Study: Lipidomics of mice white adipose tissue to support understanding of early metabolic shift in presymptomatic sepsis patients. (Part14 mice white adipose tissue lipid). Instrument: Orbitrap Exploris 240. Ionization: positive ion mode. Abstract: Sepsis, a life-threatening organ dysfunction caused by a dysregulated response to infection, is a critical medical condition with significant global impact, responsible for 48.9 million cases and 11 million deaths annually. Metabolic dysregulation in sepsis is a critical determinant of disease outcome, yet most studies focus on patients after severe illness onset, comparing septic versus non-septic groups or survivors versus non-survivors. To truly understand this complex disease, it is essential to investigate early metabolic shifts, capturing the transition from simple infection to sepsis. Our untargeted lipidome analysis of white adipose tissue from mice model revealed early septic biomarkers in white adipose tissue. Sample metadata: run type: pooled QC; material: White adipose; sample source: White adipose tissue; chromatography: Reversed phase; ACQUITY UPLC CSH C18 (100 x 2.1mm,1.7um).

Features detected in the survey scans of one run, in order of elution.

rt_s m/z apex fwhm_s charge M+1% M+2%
256 834.274 6.0e5 5 1 70 55
256 758.276 7.0e6 5 1 74 51
256 669.177 4.9e6 5 1 44 -
256 744.261 4.9e6 5 1 66 44
256 505.087 4.4e6 5 1 47 29
256 707.169 4.2e6 4 1 54 44
256 723.143 4.2e6 5 1 66 57
256 595.136 2.3e6 5 - - -
256 521.118 2.0e6 5 1 42 30
256 716.229 7.3e5 5 1 67 50
256 690.450 6.6e5 5 1 41 -
258 223.064 1.5e6 13 - - -
259 538.181 6.3e6 5 1 49 33
259 431.104 1.0e6 4 1 37 29
259 656.190 9.4e5 7 1 66 42
259 431.350 6.6e5 4 1 29 -
260 409.368 1.1e6 5 - - -
260 426.394 1.1e6 5 1 37 -
260 482.456 6.9e5 5 - - -
260 598.149 2.8e6 5 1 60 43
261 926.249 1.7e6 5 - - -
261 211.206 5.8e5 8 - - -
262 927.250 1.6e6 5 1 81 48
262 821.244 1.1e6 7 - - -
262 850.178 3.3e6 4 1 82 68
262 788.196 2.4e6 7 1 72 -
262 878.210 1.2e6 5 1 82 59
262 776.195 9.4e5 6 1 77 54
263 726.532 1.2e6 5 1 50 -
263 670.467 1.0e6 5 1 57 -
263 864.195 9.0e5 5 1 81 63
263 843.076 5.8e5 5 1 78 69
263 714.250 5.5e6 5 1 67 51
263 536.170 1.3e6 10 - - -
263 711.111 1.0e6 8 - - -
263 313.114 7.9e5 4 - - -
264 783.110 5.2e6 7 1 66 63
264 804.227 4.5e6 7 1 73 59
264 818.243 3.7e6 8 1 76 61
264 503.887 1.8e6 5 2 61 -
264 734.243 5.9e5 9 - - -
265 852.230 5.1e6 5 - - -
265 429.089 2.5e6 13 1 35 21
265 767.135 1.2e6 4 1 51 49
265 856.228 1.0e6 4 1 52 -
265 731.246 3.8e6 12 - - -
265 808.224 3.3e6 8 1 81 56
265 822.237 1.8e6 8 1 41 39
265 785.147 1.7e6 4 1 65 64
265 526.410 8.1e5 5 1 37 27
265 632.224 7.4e5 5 1 46 35
266 836.253 6.9e6 5 1 73 62
266 745.154 4.5e6 5 1 68 58
266 730.538 1.4e6 5 1 48 -
266 801.120 9.4e5 5 1 82 65
266 577.127 8.9e5 6 1 59 39
266 496.473 7.6e5 4 - - -
266 339.289 6.5e5 5 1 25 -
266 441.358 6.0e5 4 - - -
267 758.276 7.5e6 6 1 71 49
267 405.373 1.5e6 4 - - -
267 426.395 6.9e5 4 - - -
268 422.399 1.7e6 5 1 33 -
268 734.512 1.3e6 5 1 43 -
269 972.164 7.3e6 9 1 91 85
269 1028.227 3.1e6 5 1 85 77
269 221.084 3.0e6 5 - - -
269 239.095 2.8e6 5 - - -
269 535.170 2.3e6 6 - - -
269 447.384 1.3e6 5 1 44 -
269 537.169 1.0e6 5 - - -
269 357.067 9.4e5 5 1 24 -
269 520.473 8.1e5 5 1 33 -
269 240.095 5.9e5 6 - - -
269 580.228 2.7e6 6 1 56 43
269 926.249 1.7e6 5 1 75 80
270 431.068 2.8e6 5 1 37 20
270 424.333 2.2e6 4 1 29 10
270 423.326 1.0e6 3 - - -
270 598.504 6.4e5 5 1 46 -
270 573.125 6.3e5 5 - - -
271 506.087 9.4e5 5 - - -
271 801.552 8.2e6 5 1 53 14
271 822.481 3.9e6 5 1 51 23
271 829.584 1.8e6 3 1 61 -
271 507.084 6.7e5 5 - - -
271 843.600 6.3e5 4 - - -
273 714.249 3.0e6 4 1 62 49
273 461.436 1.2e6 5 1 34 -
273 823.604 9.1e5 5 1 68 -
273 1001.195 8.4e5 9 - - -
273 376.313 2.3e6 5 2 67 -
273 672.131 6.7e5 30 1 67 55
274 836.200 3.6e6 5 - - -
274 837.199 3.2e6 5 1 77 37
274 751.619 2.9e6 5 1 55 19
274 203.086 1.1e6 5 - - -
274 762.216 1.1e6 5 1 68 53
274 555.403 1.0e6 4 - - -
274 299.080 1.0e6 5 - - -
274 892.262 8.0e5 4 1 64 78
274 639.179 7.2e5 3 - - -
274 285.010 6.5e5 5 - - -
274 299.062 8.0e6 5 - - -
274 297.082 6.1e6 5 - - -
274 202.078 5.7e6 6 1 15 -
274 355.070 5.2e6 5 1 34 -
274 654.210 3.8e6 5 1 66 38
274 614.110 2.5e6 4 - - -
274 373.081 2.1e6 4 1 18 -
274 633.092 1.9e6 4 1 61 49
274 550.445 1.6e6 3 1 43 -
274 281.051 1.5e6 5 - - -
274 301.059 1.3e6 4 - - -
274 1000.193 9.8e5 10 - - -
274 1002.194 8.0e5 10 1 66 -
274 282.051 6.2e5 5 - - -
275 300.061 1.6e6 5 - - -
275 298.082 1.3e6 5 - - -
275 666.449 7.1e5 5 - - -
276 638.179 7.5e5 5 - - -
276 554.442 4.2e6 4 1 38 9
276 626.180 1.5e6 5 1 50 -
277 778.211 2.7e6 7 1 78 46
277 834.274 1.5e6 7 1 79 65
277 224.128 8.7e5 53 1 20 -
277 896.165 8.1e5 10 1 80 79
278 783.166 1.4e6 7 1 76 65
278 490.233 3.4e6 4 1 42 23
278 653.124 1.7e6 7 - - -
278 799.140 8.6e5 6 1 64 63
278 732.554 6.0e5 6 1 52 -
279 743.174 4.2e6 6 1 68 55
279 806.243 3.1e6 5 1 71 50
279 654.125 1.2e6 7 1 65 32
279 820.259 1.2e6 6 1 65 46
280 554.175 1.0e6 7 1 57 41
280 656.226 7.5e5 4 1 53 -
280 688.491 7.7e5 4 1 46 24
282 926.250 1.6e6 3 1 91 72
282 579.105 1.8e6 3 - - -
282 759.206 1.2e6 3 - - -
283 580.228 2.1e6 3 - - -
283 535.170 2.1e6 3 - - -
284 447.117 7.1e6 7 - - -
284 821.283 6.8e6 10 1 53 -
285 817.260 6.6e6 8 - - -
285 431.086 4.9e6 5 - - -
285 790.248 4.7e6 14 - - -
286 803.245 8.5e6 7 - - -
286 225.043 8.4e6 7 - - -
286 285.010 7.7e6 7 - - -
286 415.037 3.8e6 7 - - -
286 297.082 7.4e6 7 - - -
286 430.089 6.8e6 5 - - -
286 281.051 5.8e6 5 - - -
286 308.025 4.9e6 6 - - -
286 791.249 4.5e6 11 1 63 -
286 802.245 4.2e6 6 - - -
286 505.105 4.2e6 5 - - -
286 315.093 3.2e6 7 - - -
286 227.449 2.9e6 7 - - -
287 268.978 8.3e6 6 - - -
287 504.108 7.1e6 5 - - -
287 761.211 4.9e6 5 - - -
287 341.018 4.6e6 7 - - -
287 227.022 4.4e6 5 - - -
287 248.059 3.7e6 6 - - -
287 758.221 2.5e6 8 - - -
288 361.026 3.2e6 7 - - -
288 827.244 3.2e6 7 1 66 -
288 344.976 2.9e6 4 - - -
288 283.030 3.5e6 3 - - -
290 670.468 7.2e6 4 - - -
290 667.177 2.1e6 5 - - -
290 726.531 6.5e6 5 1 54 16
291 238.099 1.2e6 33 - - -
292 615.161 9.8e5 3 - - -
292 376.815 8.9e5 4 - - -
292 912.196 4.8e6 5 1 87 77
292 751.619 2.5e6 5 1 41 -
292 969.261 8.5e5 3 - - -
292 557.152 7.4e5 3 - - -
293 629.196 3.1e6 46 - - -
293 760.528 1.8e6 5 1 45 -
293 672.242 1.3e6 16 - - -
293 573.126 1.3e6 3 - - -
293 852.231 1.0e6 5 1 85 49
293 574.126 8.4e5 3 - - -
293 464.131 6.3e5 18 - - -
293 360.363 6.2e5 6 - - -
293 630.194 2.4e6 35 1 52 -
294 624.520 1.3e6 4 1 33 -
295 608.465 9.5e5 6 - - -
295 655.104 1.0e6 5 1 46 -
295 762.542 8.7e5 14 - - -
296 783.110 3.7e6 7 1 71 77
296 788.196 1.6e6 5 1 71 -
296 822.148 7.7e5 5 - - -
297 790.211 7.3e6 6 1 72 58
297 804.227 2.2e6 5 - - -
297 806.225 9.1e5 4 1 61 -
297 727.143 8.6e5 7 - - -
297 712.528 8.4e5 5 - - -
297 645.477 1.6e6 6 2 102 -
297 758.276 1.0e6 9 - - -
297 728.144 6.5e5 6 - - -
297 731.246 6.5e5 8 - - -
297 732.244 6.4e5 6 - - -
298 610.184 7.8e5 10 - - -
298 556.173 7.2e5 61 1 49 -
298 692.465 5.8e5 7 - - -
299 801.161 2.6e6 6 - - -
299 802.162 2.2e6 5 1 78 43
299 555.175 9.4e5 33 - - -
299 430.653 7.1e5 6 3 75 -
300 730.245 1.1e6 12 - - -
301 624.255 2.7e6 5 1 43 33
301 614.162 2.0e6 16 - - -
301 595.136 9.7e5 6 1 52 -
301 867.231 6.3e5 11 - - -
301 579.196 1.3e6 8 1 56 38
301 638.270 6.5e5 6 1 49 33
302 554.175 2.0e6 72 - - -
302 686.182 2.0e6 5 1 61 41
302 597.224 1.3e6 19 - - -
302 878.249 6.5e5 11 1 86 -
303 744.175 6.3e5 4 - - -
303 864.232 2.3e6 11 1 69 64
303 716.522 7.7e5 6 1 38 -
303 878.570 6.2e5 7 1 58 -
304 656.190 2.7e6 5 1 58 41
305 818.243 4.7e6 5 1 79 63
305 896.166 1.2e6 12 - - -
305 897.167 1.1e6 10 1 77 43
305 596.223 2.8e6 10 - - -
305 940.227 1.0e6 5 1 81 62
306 912.197 4.0e6 6 1 82 64
306 968.259 1.2e6 7 1 88 76
307 850.177 1.2e6 4 1 75 55
307 1000.195 1.0e6 8 1 93 77
307 857.130 8.0e5 9 1 65 56
307 972.164 6.3e6 8 1 89 84
307 822.146 5.6e6 5 1 79 68
307 566.212 5.3e6 5 1 51 35
307 878.203 1.5e6 5 1 77 59
307 892.260 7.5e5 12 1 82 65
308 668.465 4.6e6 7 1 41 13
308 1029.228 2.0e6 7 1 79 50
308 1028.227 1.8e6 8 - - -
308 852.230 1.3e6 11 1 78 -
308 675.544 1.0e6 6 1 50 12
308 819.171 8.3e5 6 1 63 57
310 595.137 5.0e6 5 1 59 39
310 672.218 1.8e6 5 1 63 47
310 700.253 1.3e6 5 1 68 47
310 728.284 9.8e5 5 - - -
310 655.194 9.2e5 5 - - -
310 729.285 8.0e5 4 1 59 28
310 563.074 6.1e5 5 1 49 43
310 535.170 7.2e6 6 1 50 30
310 552.197 3.8e6 6 1 53 26
310 624.520 1.3e6 5 1 47 -
310 517.159 1.2e6 6 1 48 26
310 628.494 8.0e5 5 1 40 -
310 577.217 7.4e5 5 1 58 27
311 854.210 1.0e6 5 1 77 62
312 778.538 1.1e6 6 1 49 -
312 910.276 9.1e5 8 1 73 62
312 754.538 2.7e6 7 1 50 13
312 686.512 7.3e5 14 1 52 -
313 982.312 1.1e6 5 1 79 80
313 900.560 6.2e5 6 1 53 23
314 926.249 8.2e6 6 1 86 77
314 736.528 3.5e6 10 1 45 -
316 718.481 3.3e6 6 1 49 13
316 678.507 1.2e6 8 1 33 -
316 714.214 1.0e6 6 1 66 54
316 707.112 9.7e5 4 - - -
316 708.113 7.1e5 4 - - -
316 673.158 1.2e6 3 - - -
317 743.195 9.5e5 14 - - -
318 449.399 3.1e6 5 1 39 9
318 738.304 3.0e6 5 1 59 44
318 466.425 2.2e6 5 1 34 -
318 522.488 1.9e6 5 1 31 -
318 494.457 1.3e6 5 1 28 -
318 668.177 9.1e5 8 - - -
318 211.206 6.7e5 5 - - -
318 471.381 5.9e5 6 - - -
318 818.242 8.5e6 6 1 80 60
318 768.135 6.9e6 6 - - -
318 780.553 2.2e6 5 1 44 13
318 431.388 1.5e6 5 1 24 -
318 667.176 1.2e6 7 - - -
318 822.146 1.1e6 5 1 63 58
319 745.154 7.0e6 5 1 67 53
319 769.134 5.7e6 6 1 44 -
319 788.196 3.7e6 5 1 70 -
319 673.168 2.5e6 6 - - -
319 764.106 1.5e6 5 - - -
319 763.110 1.3e6 5 - - -
319 655.104 8.0e5 4 1 61 51
319 829.106 8.5e5 5 1 68 58
319 1033.132 6.1e5 5 1 92 50
320 674.166 2.1e6 7 1 46 18
320 809.224 8.4e5 5 1 28 -
320 380.331 6.8e5 5 - - -
321 462.147 2.3e6 7 1 42 20
321 738.542 2.0e6 17 1 47 17
321 771.132 1.4e6 6 1 40 -
321 701.559 2.4e6 6 1 40 11
323 730.245 1.4e6 21 1 75 54
323 804.553 4.1e6 8 1 58 -
323 854.569 2.3e6 6 1 69 -
323 224.128 1.0e6 29 - - -
324 854.210 7.6e5 7 - - -
325 910.272 1.1e6 7 - - -
325 693.169 2.3e6 5 1 32 -
325 929.251 2.1e6 6 - - -
325 684.256 1.9e6 6 1 67 38
325 697.254 1.5e6 6 - - -
325 373.081 1.3e6 5 - - -
325 611.184 1.1e6 6 - - -
325 911.275 1.1e6 6 - - -
325 696.257 9.1e5 6 - - -
325 308.026 7.1e5 6 - - -
326 968.260 8.3e6 5 1 75 73
326 671.167 6.9e6 6 - - -
326 445.120 5.6e6 6 1 44 29
326 691.172 3.5e6 6 - - -
326 578.127 3.3e6 5 1 57 -
326 955.242 2.2e6 5 - - -
326 933.127 1.8e6 5 1 91 84
326 268.978 1.6e6 6 - - -
326 359.028 1.4e6 5 - - -
326 675.199 1.3e6 5 1 64 58
326 519.138 1.1e6 8 - - -
326 721.255 9.4e5 6 - - -
326 225.043 8.4e5 8 - - -
326 917.147 7.9e5 5 - - -
326 657.221 7.8e5 4 - - -
326 227.022 6.9e5 6 - - -
327 712.292 8.0e6 5 1 59 49
327 672.165 5.9e6 6 - - -
327 577.126 5.2e6 5 - - -
327 832.295 3.6e6 14 1 74 67
327 299.062 3.4e6 6 1 24 22
327 203.086 3.3e6 5 - - -
327 692.171 2.6e6 5 - - -
327 285.010 2.0e6 5 - - -
327 711.268 1.4e6 5 - - -
327 918.152 1.2e6 5 1 89 -
327 429.089 9.0e5 8 - - -
327 706.482 8.4e5 5 - - -
327 798.163 7.9e5 14 - - -
327 221.084 7.5e5 5 - - -
327 940.230 5.8e6 6 1 86 71
327 726.305 4.7e6 5 1 60 45
327 610.184 1.5e6 6 - - -
327 684.454 1.3e6 5 - - -
327 758.277 8.0e5 10 - - -
327 655.221 8.0e5 6 - - -
327 227.450 7.5e5 6 - - -
328 745.261 2.2e6 29 - - -
328 704.524 2.1e6 10 1 40 -
328 954.241 2.0e6 7 - - -
328 1000.267 1.9e6 7 1 87 88
328 956.244 1.6e6 6 1 76 -
328 760.210 7.6e5 3 - - -
328 500.466 7.2e5 3 - - -
328 520.140 6.8e5 4 - - -
329 597.224 9.9e5 9 1 59 -
329 799.159 7.4e5 11 - - -
330 746.260 1.4e6 30 - - -
331 744.260 2.3e6 49 - - -
331 837.621 6.5e5 5 - - -
332 731.246 7.7e5 12 - - -
332 732.244 6.0e5 12 - - -
332 1028.227 1.6e6 7 1 97 84
332 1000.195 8.9e5 7 1 97 79
332 781.187 6.8e5 11 - - -
333 972.164 3.6e6 6 1 86 81
333 859.533 8.0e5 6 1 50 -
333 612.166 6.1e5 26 - - -
334 783.110 6.5e6 5 1 65 63
334 741.195 4.7e6 6 1 66 49
334 876.560 3.1e6 6 1 51 16
334 797.162 8.8e5 18 - - -
334 804.227 8.2e6 6 1 75 61
334 767.135 7.0e6 5 1 70 59
334 745.154 6.5e6 5 1 73 61
334 754.538 2.8e6 7 1 57 15
334 517.903 1.9e6 7 2 70 -
334 727.143 1.6e6 6 1 71 59
334 788.197 1.1e6 6 - - -
334 789.198 9.4e5 5 - - -
336 896.167 8.8e5 12 - - -
336 898.165 7.5e5 8 1 56 -
336 897.167 8.1e5 7 - - -
